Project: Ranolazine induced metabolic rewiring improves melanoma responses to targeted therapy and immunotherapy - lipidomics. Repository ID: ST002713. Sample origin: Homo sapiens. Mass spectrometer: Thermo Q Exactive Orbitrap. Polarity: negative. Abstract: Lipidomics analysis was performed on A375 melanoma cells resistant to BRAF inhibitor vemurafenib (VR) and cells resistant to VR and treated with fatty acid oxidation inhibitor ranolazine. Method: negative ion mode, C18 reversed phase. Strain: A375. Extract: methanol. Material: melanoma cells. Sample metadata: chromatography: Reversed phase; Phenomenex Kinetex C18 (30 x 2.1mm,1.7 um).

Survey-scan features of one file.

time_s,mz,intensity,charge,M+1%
179,780.5414,7.4e4,-,-
179,1080.6680,6.8e4,-,-
179,659.5106,1.3e5,-,-
179,135.8936,1.1e5,-,-
179,895.5715,9.0e4,-,-
179,240.0586,7.9e4,-,-
179,150.0661,5.2e4,-,-
180,798.5317,1.2e5,-,-
180,479.4474,8.7e4,-,-
180,607.5674,7.9e4,-,-
180,325.2386,6.7e4,-,-
180,353.2698,6.7e4,-,-
180,697.4822,6.6e4,-,-
180,539.4685,6.3e4,-,-
180,299.2229,6.2e4,-,-
180,411.3117,5.4e4,-,-
180,553.4842,5.2e4,-,-
180,493.4265,4.9e4,-,-
180,207.1386,4.6e4,-,-
180,197.1176,4.4e4,-,-
180,427.2336,4.4e4,-,-
181,659.3727,1.4e5,1,40
181,449.2945,1.2e5,1,38
181,239.0774,7.8e4,-,-
181,425.3275,6.7e4,-,-
181,286.1662,6.4e4,-,-
181,523.4732,6.3e4,-,-
181,213.1128,5.9e4,-,-
181,329.1971,5.1e4,-,-
181,797.5332,5.1e4,-,-
181,497.4214,5.0e4,-,-
181,214.1525,4.3e4,-,-
182,707.4281,1.4e5,-,-
182,685.5278,1.2e5,-,-
182,1225.7432,1.2e5,-,-
182,783.3795,9.5e4,-,-
182,581.5151,8.7e4,-,-
182,327.1452,6.3e4,-,-
182,745.5507,6.2e4,-,-
182,467.4473,6.1e4,-,-
